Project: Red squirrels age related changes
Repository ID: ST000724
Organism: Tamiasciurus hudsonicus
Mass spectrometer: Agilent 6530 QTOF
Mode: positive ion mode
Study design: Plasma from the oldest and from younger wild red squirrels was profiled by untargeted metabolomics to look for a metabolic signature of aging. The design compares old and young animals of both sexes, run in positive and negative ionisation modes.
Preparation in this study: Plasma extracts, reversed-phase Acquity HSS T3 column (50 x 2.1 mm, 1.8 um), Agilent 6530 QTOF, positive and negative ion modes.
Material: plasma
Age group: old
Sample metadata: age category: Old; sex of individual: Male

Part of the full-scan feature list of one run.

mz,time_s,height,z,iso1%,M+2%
521.134,155,4.5e3,1,35,14
876.226,155,3.8e3,1,48,26
298.080,156,7.8e3,1,22,-
237.053,156,3.2e3,1,28,-
239.046,156,1.0e4,1,15,-
151.027,156,3.0e3,-,-,-
84.930,157,4.6e3,-,-,-
157.999,162,3.2e3,-,-,-
137.047,163,4.4e3,-,-,-
158.150,163,3.0e3,-,-,-
118.086,163,6.0e3,-,-,-
223.083,163,4.2e3,-,-,-
151.060,164,5.0e3,-,-,-
202.143,165,1.8e4,1,13,-
132.101,166,6.8e3,-,-,-
230.096,166,4.2e3,-,-,-
281.149,167,4.1e3,-,-,-
203.074,168,4.2e3,-,-,-
247.143,169,5.1e3,1,18,-
97.970,170,3.5e3,-,-,-
127.051,170,4.2e3,-,-,-
232.154,171,1.0e4,-,-,-
260.094,171,6.9e3,-,-,-
238.111,171,4.0e3,-,-,-
366.125,171,3.8e3,1,28,-
157.083,172,6.1e3,-,-,-
250.094,173,3.5e3,1,24,-
311.124,173,4.6e3,-,-,-
247.025,174,8.6e3,-,-,-
276.180,176,5.6e3,1,15,-
158.003,176,4.1e3,-,-,-
221.092,178,4.3e3,-,-,-
141.053,179,9.6e3,-,-,-
229.072,179,5.9e3,-,-,-
203.073,181,4.6e3,-,-,-
485.090,181,8.6e3,1,20,-
158.081,183,1.9e4,1,9,-
140.070,183,5.1e3,-,-,-
337.136,183,4.1e3,-,-,-
144.101,185,4.5e3,-,-,-
158.019,191,5.5e3,-,-,-
171.063,191,7.0e3,-,-,-
200.072,193,1.7e4,1,10,-
178.091,193,8.4e3,1,12,-
348.105,194,4.2e3,-,-,-
172.977,195,8.6e3,1,9,-
146.118,196,1.0e4,-,-,-
142.965,197,3.3e3,-,-,-
158.004,198,4.0e3,-,-,-
144.102,199,1.7e4,1,11,-
129.537,203,6.2e3,-,-,-
150.052,203,4.0e3,-,-,-
435.179,204,4.2e3,-,-,-
384.116,204,4.0e3,-,-,-
216.067,204,1.7e4,1,10,6
194.089,205,7.2e3,-,-,-
141.958,206,2.0e4,-,-,-
261.102,210,6.7e3,-,-,-
259.201,211,5.7e3,-,-,-
59.050,211,4.3e3,-,-,-
129.055,212,7.7e3,-,-,-
111.044,212,6.1e3,1,7,-
158.004,212,4.3e3,-,-,-
101.060,213,3.1e3,-,-,-
100.112,214,1.5e4,1,8,-
485.091,215,6.4e3,1,25,7
312.162,216,3.9e3,1,27,-
667.198,217,1.2e4,1,44,44
195.122,219,4.4e3,-,-,-
118.077,219,4.1e3,-,-,-
217.105,220,1.6e4,-,-,-
131.065,220,3.1e3,-,-,-
399.213,220,7.7e3,1,25,30
243.053,220,5.5e3,1,25,-
143.070,220,4.9e3,-,-,-
160.091,220,4.0e3,-,-,-
413.178,221,1.4e4,1,26,5
147.061,221,7.2e3,-,-,-
197.127,221,3.8e3,-,-,-
146.060,221,1.9e4,-,-,-
132.083,221,1.2e4,-,-,-
144.080,221,7.9e3,-,-,-
130.066,221,7.2e3,-,-,-
161.086,221,7.0e3,-,-,-
431.169,221,6.0e3,1,32,65
196.097,221,4.4e3,-,-,-
145.078,221,3.1e3,-,-,-
133.080,222,4.8e3,-,-,-
382.180,224,6.3e3,1,20,-
384.117,225,5.5e3,1,20,-
312.131,225,7.3e3,-,-,-
334.115,225,3.4e3,-,-,-
199.061,227,4.5e3,-,-,-
304.175,230,4.1e3,-,-,-
367.151,230,3.1e3,-,-,-
89.531,231,6.7e3,-,-,-
201.046,231,3.6e3,-,-,-
217.016,231,3.5e3,1,20,-
59.050,234,8.9e3,1,7,-
135.101,234,4.3e3,-,-,-
287.075,234,3.7e3,-,-,-
594.229,234,3.4e3,1,39,17
117.090,234,3.1e3,-,-,-
150.091,235,1.7e4,-,-,-
361.113,235,4.6e3,-,-,-
339.130,235,1.4e4,1,18,5
188.127,236,1.8e4,-,-,-
558.241,236,1.2e4,1,29,8
115.075,239,1.1e4,-,-,-
69.070,239,3.4e3,1,12,-
155.068,239,6.2e3,-,-,-
118.086,239,5.5e3,-,-,-
257.100,241,4.3e3,-,-,-
158.082,242,1.6e4,-,-,-
180.064,242,1.2e4,-,-,-
83.050,242,8.7e3,1,8,-
132.101,243,3.7e3,-,-,-
480.207,245,3.7e3,1,26,-
183.529,246,1.2e4,-,-,-
325.033,246,6.6e3,1,18,11
611.092,246,5.8e3,1,27,10
382.022,246,4.3e3,1,22,9
242.026,246,4.2e3,2,25,-
163.016,246,1.9e4,2,17,-
159.029,246,1.2e4,-,-,-
627.064,246,6.4e3,1,33,24
343.061,246,6.1e3,1,16,-
251.053,246,5.9e3,-,-,-
449.084,246,4.9e3,2,36,-
597.104,246,4.8e3,1,30,-
340.996,246,4.6e3,1,21,-
626.058,246,3.7e3,-,-,-
595.123,246,3.3e3,1,34,-
339.988,246,3.1e3,-,-,-
306.051,247,1.5e4,2,28,-
194.066,247,7.2e3,1,13,-
153.053,247,4.1e3,-,-,-
280.121,247,3.9e3,-,-,-
242.029,247,3.6e3,2,29,-
141.019,247,3.4e3,-,-,-
371.030,248,3.6e3,-,-,-
339.985,248,3.0e3,-,-,-
244.154,249,1.6e4,1,14,-
214.052,251,6.1e3,-,-,-
192.069,251,5.3e3,1,14,-
181.082,252,3.4e3,-,-,-
60.081,252,3.1e3,-,-,-
165.112,254,1.5e4,-,-,-
103.075,254,4.3e3,-,-,-
305.136,255,3.7e3,-,-,-
189.077,256,3.0e3,-,-,-
236.128,256,1.8e4,1,17,-
182.985,258,5.0e3,-,-,-
139.073,259,9.6e3,1,13,-
185.116,260,3.3e3,-,-,-
246.074,260,4.5e3,-,-,-
293.064,262,1.8e4,1,14,3
288.108,262,5.3e3,1,18,-
175.532,262,3.2e3,-,-,-
182.079,262,4.2e3,-,-,-
160.096,263,4.0e3,-,-,-
220.119,263,3.5e3,-,-,-
135.013,264,6.9e3,-,-,-
244.065,264,4.9e3,-,-,-
189.020,264,1.9e4,-,-,-
167.035,264,3.9e3,-,-,-
187.106,265,4.6e3,-,-,-
135.101,268,6.9e3,1,13,-
210.045,268,5.0e3,-,-,-
267.043,268,3.1e3,1,21,-
194.116,269,3.1e3,-,-,-
146.062,269,3.9e3,-,-,-
226.016,270,3.9e3,-,-,-
175.035,270,3.4e3,1,15,-
225.103,271,1.0e4,-,-,-
190.107,271,2.9e3,-,-,-
195.063,271,9.7e3,1,11,-
298.098,274,1.8e4,1,19,8
223.065,274,1.4e4,-,-,-
198.047,275,3.6e3,-,-,-
414.184,275,3.3e3,1,25,34
508.270,275,3.0e3,-,-,-
246.170,280,9.8e3,-,-,-
248.118,281,8.4e3,-,-,-
151.073,281,1.1e4,1,10,-
111.079,281,3.0e3,-,-,-
261.145,283,1.5e4,1,16,-
185.116,283,5.1e3,-,-,-
177.047,285,5.7e3,1,11,-
158.003,285,4.8e3,-,-,-
169.048,285,3.7e3,-,-,-
166.051,287,3.2e3,-,-,-
155.070,287,1.5e4,1,11,-
273.086,289,3.7e3,-,-,-
251.103,289,3.3e3,-,-,-
153.053,289,3.1e3,-,-,-
224.030,293,5.0e3,-,-,-
210.045,293,5.0e3,-,-,-
182.073,294,4.5e3,-,-,-
226.017,294,3.9e3,1,22,-
403.088,295,6.9e3,1,26,-
199.042,295,4.5e3,2,19,-
381.106,296,1.9e4,1,20,-
576.129,296,9.1e3,1,28,9
162.055,296,8.6e3,-,-,-
397.071,296,5.7e3,1,34,-
113.986,296,3.4e3,-,-,-
413.044,296,3.1e3,1,27,-
243.120,296,8.1e3,-,-,-
218.017,296,4.3e3,-,-,-
383.088,296,3.9e3,1,27,-
275.012,296,3.6e3,-,-,-
293.045,296,3.6e3,-,-,-
259.041,296,3.2e3,-,-,-
155.013,297,8.9e3,-,-,-
261.131,297,1.2e4,1,17,-
261.041,297,7.1e3,-,-,-
239.147,298,4.0e3,1,20,-
183.099,300,4.5e3,-,-,-
366.126,300,3.3e3,-,-,-
138.055,301,1.0e4,1,14,-
608.246,301,8.9e3,1,30,10
402.203,302,1.0e4,1,25,5
240.088,302,3.1e3,-,-,-
262.067,302,3.0e3,1,26,-
190.051,303,3.5e3,-,-,-
229.063,303,3.4e3,-,-,-
110.009,306,3.5e3,-,-,-
295.129,311,1.9e4,1,18,5
379.065,312,4.9e3,1,18,-
181.053,312,3.8e3,-,-,-
116.029,313,3.0e3,-,-,-
84.960,314,1.1e4,-,-,-
126.976,315,3.7e3,-,-,-
259.087,316,8.2e3,1,18,-
175.073,316,3.5e3,-,-,-
192.106,316,4.6e3,-,-,-
622.267,326,6.7e3,1,31,9
199.104,326,4.3e3,-,-,-
93.055,328,1.0e4,1,7,-
274.084,328,3.1e3,-,-,-
138.063,329,1.6e4,-,-,-
206.058,329,1.3e4,-,-,-
120.054,329,1.6e4,-,-,-
225.118,333,3.7e3,-,-,-
211.103,333,3.1e3,-,-,-
142.972,334,3.0e3,-,-,-
69.075,338,4.1e3,-,-,-
126.982,338,3.6e3,-,-,-
608.250,339,1.5e4,1,31,9
155.074,339,1.2e4,1,12,-
203.057,339,2.9e3,-,-,-
61.013,340,4.5e3,-,-,-
126.979,340,3.5e3,-,-,-
217.047,340,3.4e3,-,-,-
115.081,340,8.6e3,-,-,-
455.157,340,5.7e3,1,21,-
118.087,341,3.7e3,-,-,-
386.211,343,5.2e3,1,24,-
76.042,346,8.6e3,-,-,-
323.078,346,1.0e4,1,14,-
252.090,350,3.7e3,-,-,-
360.204,351,3.1e3,-,-,-
183.065,353,1.7e4,-,-,-
125.061,353,3.8e3,-,-,-
143.070,353,4.5e3,-,-,-
213.111,360,3.7e3,-,-,-
126.978,364,3.9e3,-,-,-
172.098,366,3.9e3,-,-,-
283.175,367,4.4e3,-,-,-
305.158,368,1.2e4,1,15,5
279.093,370,3.6e3,-,-,-
293.138,373,3.9e3,-,-,-
416.220,378,7.1e3,1,32,-
110.010,378,3.6e3,-,-,-
260.186,383,5.4e3,-,-,-
203.140,386,7.1e3,-,-,-
255.076,386,6.2e3,1,19,-
233.093,387,1.4e4,-,-,-
213.076,389,6.1e3,-,-,-
385.128,390,6.1e3,1,21,-
380.171,390,3.6e3,-,-,-
317.141,391,3.1e3,-,-,-
171.100,391,8.5e3,1,10,-
187.097,393,3.7e3,-,-,-
169.086,393,3.1e3,-,-,-
209.080,393,8.0e3,1,14,-
388.220,395,5.6e3,2,51,-
167.069,395,4.1e3,1,17,-
273.085,397,9.3e3,-,-,-
189.053,399,1.4e4,1,12,-
202.145,399,4.0e3,1,21,-
107.049,400,1.5e4,1,8,-
131.050,400,5.3e3,-,-,-
149.060,400,8.1e3,1,14,-
246.172,402,4.0e3,-,-,-
369.132,404,9.7e3,1,23,-
364.176,404,6.7e3,1,24,10
171.100,404,4.1e3,-,-,-
329.140,405,6.6e3,1,28,-
283.134,405,3.8e3,1,24,-
311.130,405,3.6e3,-,-,-
285.154,405,3.4e3,-,-,-
139.112,407,1.6e4,1,11,-
83.050,407,3.6e3,-,-,-
371.241,407,3.6e3,-,-,-
243.134,409,5.0e3,1,21,-
307.081,409,3.7e3,1,20,-
183.063,414,1.1e4,1,9,-
143.070,414,4.8e3,-,-,-
225.076,414,8.2e3,-,-,-
273.179,415,3.5e3,-,-,-
276.127,415,4.9e3,-,-,-
273.182,415,3.8e3,-,-,-
255.128,418,7.1e3,1,23,-
196.095,418,5.1e3,-,-,-
128.107,418,3.0e3,-,-,-
453.246,419,3.7e3,2,47,-
174.113,419,3.9e3,1,16,-
194.084,421,1.3e4,1,16,-
142.966,424,3.9e3,-,-,-
215.136,428,6.3e3,-,-,-
195.069,428,3.9e3,-,-,-
349.184,429,1.5e4,1,16,5
327.201,429,4.9e3,1,21,-
344.229,429,4.7e3,1,23,-
297.139,431,8.9e3,-,-,-
216.124,436,3.1e3,-,-,-
128.107,439,8.6e3,1,13,-
156.102,439,7.1e3,-,-,-
132.103,440,6.0e3,1,9,-
86.097,440,3.0e3,-,-,-
269.136,440,3.3e3,-,-,-
158.005,441,4.1e3,-,-,-
280.123,442,4.9e3,-,-,-
126.977,444,4.3e3,-,-,-
215.126,446,8.8e3,-,-,-
116.030,447,3.1e3,-,-,-
167.014,447,3.1e3,-,-,-
242.175,448,1.0e4,1,19,-
228.064,453,7.2e3,1,22,-
283.134,453,1.9e4,1,23,11
329.141,453,1.3e4,-,-,-
206.082,453,1.2e4,-,-,-
311.132,453,6.7e3,1,26,-
182.566,453,3.1e3,-,-,-
223.095,457,6.2e3,-,-,-
181.085,457,4.9e3,-,-,-
215.126,457,3.5e3,-,-,-
183.102,460,1.5e4,1,14,6
201.112,460,1.1e4,1,15,-
219.124,460,7.6e3,1,14,-
377.147,465,8.5e3,1,18,-
147.058,468,1.7e4,1,12,-
146.063,468,3.9e3,-,-,-
181.089,468,3.3e3,-,-,-
493.111,471,3.5e3,1,31,-
210.110,472,4.7e3,-,-,-
162.091,472,4.6e3,-,-,-
170.117,472,3.5e3,-,-,-
166.086,473,6.3e3,-,-,-
190.086,473,3.5e3,1,19,-
239.090,473,1.9e4,1,14,-
199.097,473,6.2e3,1,15,-
174.112,474,5.4e3,-,-,-
158.999,474,3.4e3,-,-,-
196.094,474,4.7e3,-,-,-
227.090,475,6.9e3,1,11,-
241.106,475,3.0e3,-,-,-
500.271,477,3.4e3,1,33,-
314.121,480,4.1e3,1,25,-
241.102,480,3.3e3,-,-,-
319.076,480,1.3e4,1,18,6
393.209,484,1.8e4,1,18,4
388.253,484,6.4e3,1,24,-
371.228,484,5.3e3,1,22,-
128.106,484,4.4e3,1,12,-
116.029,484,3.2e3,-,-,-
269.090,486,1.9e4,1,15,-
270.093,486,3.7e3,-,-,-
143.033,486,3.3e3,-,-,-
267.155,487,4.2e3,1,18,-
229.098,487,3.2e3,-,-,-
195.112,489,4.5e3,-,-,-
227.125,492,4.5e3,-,-,-
187.133,492,3.8e3,1,17,-
275.080,498,3.7e3,-,-,-
253.099,498,5.4e3,-,-,-
251.106,499,3.0e3,-,-,-
261.134,500,1.7e4,1,13,-
243.123,500,9.6e3,1,13,-
150.046,500,5.4e3,2,17,-
185.115,502,6.1e3,1,14,-
344.208,502,4.4e3,-,-,-
225.110,503,1.2e4,-,-,-
175.097,507,5.2e3,-,-,-
171.102,507,3.0e3,-,-,-
157.086,507,1.7e4,-,-,-
267.157,508,6.1e3,1,16,-
142.966,514,3.5e3,-,-,-
